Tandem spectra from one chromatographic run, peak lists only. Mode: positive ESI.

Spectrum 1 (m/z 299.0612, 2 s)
[73.0473, 14%]  [77.9686, 8%]  [82.0896, 8%]  [85.1178, 8%]  [91.0577, 27%]  [114.0510, 9%]  [268.9963, 38%]  [283.0529, 10%]  [285.0283, 100%]  [299.0611, 63%]

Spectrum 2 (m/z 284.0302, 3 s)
[73.0474, 31%]  [91.0575, 57%]  [93.0546, 33%]  [118.0430, 15%]  [267.9955, 16%]  [269.9761, 100%]  [269.9984, 86%]

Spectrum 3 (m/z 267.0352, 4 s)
[73.0473, 57%]  [91.0577, 100%]  [166.0608, 7%]  [229.0008, 27%]  [247.0132, 10%]  [252.9826, 21%]  [265.0202, 12%]  [267.0322, 14%]

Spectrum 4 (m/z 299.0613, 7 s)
[73.0473, 14%]  [91.0579, 32%]  [93.0542, 11%]  [135.1231, 6%]  [190.9799, 6%]  [224.8287, 21%]  [227.0403, 8%]  [268.9965, 38%]  [283.0504, 16%]  [285.0282, 100%]  [299.0606, 39%]

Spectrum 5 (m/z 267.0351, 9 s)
[72.0584, 7%]  [73.0473, 69%]  [91.0577, 100%]  [155.9671, 6%]  [229.0012, 28%]  [252.9832, 23%]  [265.0197, 9%]  [267.0311, 8%]

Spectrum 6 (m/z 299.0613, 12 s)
[73.0474, 8%]  [91.0578, 22%]  [141.8542, 7%]  [151.9216, 5%]  [224.8181, 12%]  [227.0415, 9%]  [268.9964, 27%]  [274.2049, 6%]  [283.0511, 12%]  [285.0274, 100%]  [299.0608, 42%]

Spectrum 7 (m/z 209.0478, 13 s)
[57.0708, 20%]  [71.9624, 19%]  [91.0573, 21%]  [125.0820, 85%]  [141.0118, 20%]  [207.0338, 28%]  [209.0476, 100%]

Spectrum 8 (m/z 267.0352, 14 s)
[73.0473, 66%]  [91.0577, 100%]  [103.9789, 6%]  [109.0038, 7%]  [157.9237, 8%]  [225.0401, 7%]  [227.0212, 10%]  [229.0000, 30%]  [247.0100, 11%]  [252.9823, 24%]  [265.0208, 12%]  [267.0318, 11%]

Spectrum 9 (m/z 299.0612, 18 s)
[64.0384, 8%]  [66.0562, 8%]  [73.0473, 18%]  [75.0443, 12%]  [91.0577, 27%]  [130.9360, 8%]  [145.0744, 8%]  [180.1156, 9%]  [224.8287, 16%]  [254.8976, 8%]  [268.9970, 40%]  [283.0529, 10%]  [285.0278, 100%]  [299.0616, 58%]

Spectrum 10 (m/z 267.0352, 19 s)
[73.0473, 46%]  [91.0578, 100%]  [137.0818, 5%]  [197.7655, 6%]  [225.0426, 8%]  [229.0015, 28%]  [252.9832, 25%]  [265.0208, 9%]  [267.0320, 9%]

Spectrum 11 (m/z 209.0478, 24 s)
[60.8949, 23%]  [125.0822, 71%]  [207.0313, 26%]  [209.0460, 100%]

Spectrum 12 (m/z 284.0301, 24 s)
[73.0475, 21%]  [74.0466, 14%]  [75.0450, 13%]  [91.0578, 41%]  [93.0544, 15%]  [143.1574, 11%]  [170.2199, 11%]  [224.8375, 27%]  [267.9991, 18%]  [269.9774, 100%]  [269.9986, 76%]

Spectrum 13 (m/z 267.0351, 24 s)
[73.0475, 68%]  [79.0549, 6%]  [91.0577, 100%]  [129.8526, 6%]  [227.0227, 11%]  [229.0006, 33%]  [252.9827, 27%]  [265.0214, 15%]  [267.0323, 7%]

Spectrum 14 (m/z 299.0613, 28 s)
[73.0471, 17%]  [91.0576, 32%]  [224.8176, 13%]  [224.8396, 12%]  [263.2794, 8%]  [268.9965, 32%]  [283.0477, 16%]  [285.0274, 100%]  [299.0616, 51%]

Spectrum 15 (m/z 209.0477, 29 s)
[79.8779, 19%]  [125.0826, 100%]  [209.0474, 76%]

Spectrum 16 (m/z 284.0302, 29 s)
[73.0473, 19%]  [91.0578, 50%]  [92.0570, 15%]  [93.0549, 24%]  [152.9083, 14%]  [224.8295, 32%]  [268.9760, 14%]  [269.9776, 100%]  [270.0020, 54%]

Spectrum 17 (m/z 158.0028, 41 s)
[72.0814, 5%]  [78.9976, 8%]  [97.0079, 36%]  [106.9922, 22%]  [113.0601, 4%]  [125.0026, 100%]  [130.0650, 4%]  [148.0184, 2%]

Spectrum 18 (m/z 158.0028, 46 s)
[72.0814, 5%]  [78.9975, 8%]  [97.0079, 36%]  [106.9922, 22%]  [113.0599, 4%]  [125.0026, 100%]  [130.0653, 4%]  [148.0183, 2%]

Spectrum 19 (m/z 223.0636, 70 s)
[73.0474, 11%]  [91.0576, 21%]  [168.0808, 12%]  [180.0804, 99%]  [195.0915, 100%]  [196.1114, 28%]  [207.0330, 16%]  [207.1037, 23%]  [209.0117, 21%]  [223.0634, 50%]

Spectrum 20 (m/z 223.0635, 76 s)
[61.8989, 12%]  [73.0471, 15%]  [90.9046, 10%]  [91.0575, 15%]  [180.0811, 74%]  [195.0914, 100%]  [196.1124, 16%]  [207.0336, 23%]  [207.1034, 16%]  [223.0633, 49%]

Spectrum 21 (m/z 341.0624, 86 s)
[80.9484, 60%]  [91.0577, 21%]  [159.0989, 14%]  [204.9974, 33%]  [224.8400, 28%]  [224.8632, 17%]  [235.0188, 17%]  [246.0240, 14%]  [256.0436, 17%]  [264.9170, 13%]  [302.0845, 11%]  [323.0495, 20%]  [341.0613, 100%]

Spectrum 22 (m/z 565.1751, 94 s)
[50.0793, 3%]  [70.0654, 4%]  [204.9973, 8%]  [219.9954, 9%]  [220.0209, 16%]  [228.0123, 4%]  [235.0188, 5%]  [323.0731, 5%]  [341.0611, 31%]  [359.0703, 100%]  [369.0551, 21%]  [431.1432, 4%]  [519.1714, 13%]  [537.1838, 21%]

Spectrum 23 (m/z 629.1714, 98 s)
[115.1233, 2%]  [204.9967, 7%]  [235.0189, 5%]  [272.0025, 4%]  [303.3307, 3%]  [323.0486, 4%]  [341.0611, 23%]  [359.0711, 100%]  [369.0552, 24%]  [583.1651, 5%]  [601.1771, 15%]

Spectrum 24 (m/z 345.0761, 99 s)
[60.0070, 2%]  [84.9601, 9%]  [89.0769, 2%]  [217.7553, 24%]  [299.0720, 8%]  [303.3394, 2%]  [317.0805, 100%]  [335.0910, 74%]  [340.0972, 2%]  [345.0745, 4%]

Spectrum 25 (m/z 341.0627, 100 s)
[57.0259, 20%]  [69.1014, 17%]  [73.0471, 20%]  [80.9486, 93%]  [91.0579, 34%]  [163.2116, 21%]  [204.9969, 57%]  [207.0264, 18%]  [224.8647, 53%]  [228.0131, 25%]  [235.0194, 41%]  [302.0891, 18%]  [341.0612, 100%]

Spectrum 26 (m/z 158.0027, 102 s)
[72.0815, 4%]  [78.9976, 8%]  [97.0079, 36%]  [106.9922, 23%]  [113.0597, 4%]  [125.0026, 100%]  [130.0651, 5%]  [148.0181, 3%]

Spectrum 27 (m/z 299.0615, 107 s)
[50.9280, 5%]  [63.9798, 6%]  [73.0469, 6%]  [79.8957, 5%]  [91.0572, 6%]  [251.7884, 7%]  [283.0294, 19%]  [299.0611, 100%]

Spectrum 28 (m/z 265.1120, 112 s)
[72.0813, 31%]  [150.8722, 4%]  [169.1345, 4%]  [224.8547, 11%]  [234.0919, 27%]  [265.1115, 100%]

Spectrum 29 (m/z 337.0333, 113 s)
[70.0657, 6%]  [72.0814, 5%]  [163.0865, 11%]  [168.0133, 5%]  [184.0755, 4%]  [224.8437, 4%]  [224.8645, 6%]  [235.0180, 9%]  [261.0341, 7%]  [279.0454, 29%]  [289.0300, 7%]  [291.0308, 5%]  [293.0608, 7%]  [309.0378, 100%]  [337.0322, 23%]

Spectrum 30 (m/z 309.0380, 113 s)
[80.9486, 9%]  [163.0867, 11%]  [168.0139, 9%]  [219.9761, 4%]  [220.1401, 17%]  [220.1665, 7%]  [223.0196, 6%]  [235.0187, 10%]  [243.0252, 8%]  [253.7581, 4%]  [261.0344, 9%]  [279.0454, 35%]  [309.0380, 100%]

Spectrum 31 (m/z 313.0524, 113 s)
[84.9598, 19%]  [94.0763, 5%]  [134.8536, 4%]  [201.1679, 4%]  [223.0138, 5%]  [224.8542, 14%]  [237.0542, 11%]  [255.0648, 72%]  [273.0753, 18%]  [285.0576, 76%]  [303.0680, 100%]  [313.0514, 8%]

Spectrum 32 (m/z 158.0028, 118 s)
[72.0814, 4%]  [78.9976, 9%]  [87.1002, 2%]  [97.0079, 38%]  [106.9922, 25%]  [113.0596, 4%]  [125.0025, 100%]  [130.0653, 4%]  [148.0180, 3%]

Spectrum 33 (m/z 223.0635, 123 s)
[91.0577, 18%]  [116.9645, 11%]  [125.1076, 14%]  [135.8316, 13%]  [148.8147, 13%]  [180.0807, 15%]  [195.0928, 17%]  [195.1502, 13%]  [207.0323, 14%]  [218.9912, 100%]  [223.0650, 28%]

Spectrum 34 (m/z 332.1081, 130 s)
[112.0935, 5%]  [116.9668, 6%]  [137.0708, 66%]  [168.0129, 18%]  [196.0075, 9%]  [224.8521, 12%]  [235.0188, 30%]  [251.0136, 12%]  [253.0289, 100%]  [281.0973, 6%]  [282.9788, 6%]  [291.0803, 16%]  [291.1147, 7%]  [309.0923, 91%]  [332.1094, 14%]

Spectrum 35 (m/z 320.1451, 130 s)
[123.0025, 4%]  [156.0509, 5%]  [193.1335, 25%]  [224.8497, 9%]  [251.1236, 8%]  [254.1241, 8%]  [269.1329, 25%]  [279.1210, 9%]  [287.1449, 43%]  [297.1295, 100%]  [315.1400, 69%]  [320.1454, 8%]

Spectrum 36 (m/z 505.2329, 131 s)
[84.9602, 67%]  [102.9704, 8%]  [221.2090, 10%]  [249.0920, 2%]  [267.1023, 6%]  [285.1114, 35%]  [295.0958, 9%]  [303.1222, 30%]  [313.1067, 100%]  [313.1490, 4%]  [331.1175, 44%]  [336.1210, 6%]  [477.2357, 3%]

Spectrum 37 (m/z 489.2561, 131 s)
[70.0657, 3%]  [193.1331, 17%]  [224.8650, 6%]  [269.1347, 9%]  [279.1196, 11%]  [287.1450, 24%]  [297.1291, 100%]  [297.1666, 6%]  [315.1399, 62%]  [338.1555, 3%]  [393.4470, 3%]  [394.0482, 3%]  [425.6905, 3%]  [461.2599, 4%]  [479.2695, 8%]  [485.5040, 3%]  [489.2558, 3%]

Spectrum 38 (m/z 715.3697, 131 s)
[84.9602, 32%]  [102.9702, 5%]  [149.0612, 3%]  [224.8582, 6%]  [267.1009, 4%]  [285.1125, 16%]  [295.0963, 10%]  [303.1207, 14%]  [313.1068, 100%]  [313.1482, 3%]  [331.0785, 4%]  [331.1177, 40%]  [336.1226, 5%]  [633.6134, 3%]  [654.0460, 3%]

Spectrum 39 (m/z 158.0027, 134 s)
[72.0813, 4%]  [78.9975, 10%]  [97.0079, 37%]  [106.9922, 23%]  [113.0601, 4%]  [125.0026, 100%]  [130.0653, 5%]  [148.0183, 3%]

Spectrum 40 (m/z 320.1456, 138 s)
[62.0489, 5%]  [86.9439, 5%]  [186.1318, 5%]  [193.1335, 24%]  [208.9144, 5%]  [239.0498, 4%]  [251.1234, 9%]  [269.1337, 18%]  [279.1154, 6%]  [287.1457, 44%]  [297.1293, 100%]  [315.1394, 63%]

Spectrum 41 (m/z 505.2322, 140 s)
[84.9601, 72%]  [102.9704, 9%]  [114.9366, 2%]  [120.9812, 3%]  [144.8266, 2%]  [220.9423, 11%]  [267.1006, 7%]  [285.1117, 34%]  [295.0969, 11%]  [303.1222, 27%]  [313.1064, 100%]  [331.1172, 44%]  [336.1233, 7%]  [349.1505, 3%]  [349.4150, 2%]

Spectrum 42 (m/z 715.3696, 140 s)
[84.9600, 39%]  [113.9181, 4%]  [133.0859, 4%]  [224.8499, 10%]  [285.1112, 16%]  [292.0536, 4%]  [295.0961, 8%]  [303.1225, 14%]  [313.1063, 100%]  [331.1162, 35%]  [429.2650, 6%]  [441.9948, 5%]  [461.3297, 6%]  [470.7264, 5%]

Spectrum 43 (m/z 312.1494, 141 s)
[70.0656, 4%]  [142.1080, 3%]  [158.0391, 6%]  [160.0550, 16%]  [167.0815, 7%]  [187.0660, 4%]  [229.0756, 4%]  [243.1277, 6%]  [253.1118, 7%]  [263.0711, 3%]  [269.1070, 25%]  [271.1223, 13%]  [286.0921, 5%]  [287.1175, 5%]  [289.1334, 100%]  [303.3181, 4%]  [312.1489, 16%]

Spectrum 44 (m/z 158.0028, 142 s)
[72.0812, 4%]  [78.9976, 8%]  [97.0079, 37%]  [106.9922, 21%]  [113.0599, 5%]  [125.0025, 100%]  [130.0650, 4%]  [148.0182, 3%]

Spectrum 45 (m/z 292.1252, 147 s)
[70.0406, 100%]  [74.0968, 6%]  [125.0150, 21%]  [224.8584, 11%]  [230.2297, 6%]  [292.1219, 22%]

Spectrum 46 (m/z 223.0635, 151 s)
[71.9611, 24%]  [91.0573, 40%]  [102.1350, 26%]  [209.0096, 30%]  [219.8279, 74%]  [219.8552, 100%]  [223.0632, 51%]

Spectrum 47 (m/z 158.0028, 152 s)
[72.0813, 4%]  [78.9975, 9%]  [97.0079, 35%]  [106.9922, 21%]  [113.0598, 4%]  [125.0025, 100%]  [130.0652, 5%]  [148.0181, 3%]

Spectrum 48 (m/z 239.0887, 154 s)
[57.0706, 54%]  [118.8351, 7%]  [122.0598, 13%]  [167.1095, 7%]  [224.1616, 15%]  [224.1854, 14%]  [239.0873, 100%]

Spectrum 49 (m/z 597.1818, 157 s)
[288.0708, 2%]  [327.0813, 2%]  [343.0762, 100%]  [353.0602, 14%]  [371.0709, 5%]  [569.1873, 11%]

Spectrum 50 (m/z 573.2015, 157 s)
[283.0745, 8%]  [301.0453, 3%]  [301.0855, 100%]  [301.1258, 2%]  [303.3252, 4%]  [319.0963, 52%]  [324.1016, 4%]  [329.0805, 33%]  [347.0905, 11%]

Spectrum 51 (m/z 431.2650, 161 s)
[57.0705, 15%]  [74.0969, 100%]  [107.0446, 4%]  [223.9798, 8%]  [312.1680, 11%]  [399.1723, 17%]  [413.1884, 6%]

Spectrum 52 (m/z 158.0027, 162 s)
[72.0813, 5%]  [78.9975, 10%]  [97.0079, 35%]  [106.9921, 21%]  [113.0597, 4%]  [125.0025, 100%]  [130.0652, 3%]  [148.0185, 3%]

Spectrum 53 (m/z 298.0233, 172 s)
[62.9823, 8%]  [71.9826, 12%]  [201.9907, 100%]  [236.9408, 5%]  [298.0229, 44%]

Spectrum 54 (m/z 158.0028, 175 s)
[72.0814, 4%]  [78.9975, 9%]  [97.0079, 35%]  [106.9921, 22%]  [113.0599, 3%]  [125.0025, 100%]  [148.0187, 4%]

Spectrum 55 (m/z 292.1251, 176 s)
[52.0237, 5%]  [56.8980, 6%]  [70.0406, 100%]  [125.0154, 21%]  [211.8258, 5%]  [219.2774, 41%]  [224.9424, 5%]  [292.1242, 26%]

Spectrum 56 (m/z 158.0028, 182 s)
[72.0812, 4%]  [78.9975, 8%]  [97.0079, 35%]  [106.9922, 21%]  [113.0598, 3%]  [125.0025, 100%]  [148.0182, 3%]

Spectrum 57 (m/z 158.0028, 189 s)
[72.0812, 4%]  [78.9975, 9%]  [97.0079, 33%]  [106.9922, 21%]  [113.0600, 5%]  [125.0025, 100%]  [148.0180, 4%]

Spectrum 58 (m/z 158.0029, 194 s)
[72.0814, 4%]  [78.9976, 8%]  [97.0079, 35%]  [106.9921, 21%]  [113.0598, 4%]  [125.0025, 100%]  [148.0182, 3%]

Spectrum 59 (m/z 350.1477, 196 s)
[74.0969, 15%]  [171.8767, 5%]  [205.0946, 100%]  [211.1419, 4%]  [224.8040, 5%]

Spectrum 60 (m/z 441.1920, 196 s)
[70.0656, 7%]  [86.9394, 6%]  [182.0853, 7%]  [214.0740, 11%]  [288.1248, 24%]  [303.3137, 8%]  [441.1921, 100%]

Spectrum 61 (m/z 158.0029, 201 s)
[72.0814, 4%]  [78.9975, 9%]  [97.0080, 38%]  [106.9922, 22%]  [113.0598, 3%]  [125.0026, 100%]  [148.0184, 4%]

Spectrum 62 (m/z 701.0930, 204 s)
[224.8576, 10%]  [237.2927, 5%]  [333.0624, 38%]  [355.0441, 100%]

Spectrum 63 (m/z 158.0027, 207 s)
[72.0814, 5%]  [78.9975, 9%]  [97.0079, 35%]  [106.9922, 22%]  [113.0601, 5%]  [125.0025, 100%]  [148.0184, 4%]

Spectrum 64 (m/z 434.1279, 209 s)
[272.1177, 19%]  [273.1254, 100%]  [276.1126, 4%]  [288.1104, 4%]  [304.1075, 11%]  [305.1152, 66%]  [434.1272, 54%]

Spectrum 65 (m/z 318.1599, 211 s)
[121.0645, 6%]  [171.0898, 3%]  [182.0842, 2%]  [198.1018, 8%]  [210.1018, 8%]  [211.1103, 11%]  [214.0733, 3%]  [259.8676, 2%]  [300.1131, 47%]  [318.1596, 100%]

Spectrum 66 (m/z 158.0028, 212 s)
[72.0812, 4%]  [78.9975, 9%]  [97.0079, 36%]  [106.9921, 22%]  [113.0601, 3%]  [125.0025, 100%]  [148.0179, 4%]

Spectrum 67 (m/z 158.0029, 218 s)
[72.0814, 5%]  [78.9975, 9%]  [97.0079, 37%]  [106.9922, 22%]  [113.0598, 4%]  [125.0025, 100%]  [148.0184, 4%]

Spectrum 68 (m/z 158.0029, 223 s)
[72.0813, 4%]  [78.9975, 8%]  [97.0079, 36%]  [106.9922, 22%]  [113.0598, 5%]  [125.0025, 100%]  [148.0183, 4%]

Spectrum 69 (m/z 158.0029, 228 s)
[72.0813, 4%]  [78.9976, 9%]  [97.0079, 37%]  [106.9922, 22%]  [113.0599, 4%]  [125.0026, 100%]  [148.0177, 4%]

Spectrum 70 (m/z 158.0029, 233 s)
[72.0813, 4%]  [78.9975, 10%]  [97.0079, 34%]  [106.9922, 21%]  [113.0600, 4%]  [125.0025, 100%]  [148.0180, 5%]

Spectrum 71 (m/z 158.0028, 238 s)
[72.0812, 5%]  [78.9975, 9%]  [97.0079, 35%]  [106.9921, 22%]  [113.0599, 3%]  [125.0025, 100%]  [148.0183, 4%]

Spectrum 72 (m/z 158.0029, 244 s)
[72.0813, 5%]  [78.9976, 8%]  [97.0079, 36%]  [106.9922, 24%]  [113.0599, 5%]  [125.0025, 100%]  [148.0181, 4%]

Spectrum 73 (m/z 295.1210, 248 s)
[69.0704, 5%]  [70.0405, 80%]  [71.0376, 6%]  [71.0439, 13%]  [127.0123, 100%]  [128.0156, 72%]  [140.9911, 5%]  [141.9949, 4%]  [219.8799, 4%]  [295.1208, 21%]

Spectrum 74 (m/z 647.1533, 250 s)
[125.0152, 5%]  [149.9722, 15%]  [151.9707, 10%]  [223.8039, 7%]  [223.8252, 10%]  [249.0891, 5%]  [365.9477, 4%]  [372.0530, 29%]  [374.0500, 72%]  [423.0730, 8%]  [425.0715, 16%]  [535.8957, 5%]  [625.8690, 5%]  [647.1541, 100%]

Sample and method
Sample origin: Bacillus subtilis
Acquired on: Q Exactive HF
Preparation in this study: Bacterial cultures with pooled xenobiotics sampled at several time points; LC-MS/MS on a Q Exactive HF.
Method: Q Exactive HF
Time: time point 3
Data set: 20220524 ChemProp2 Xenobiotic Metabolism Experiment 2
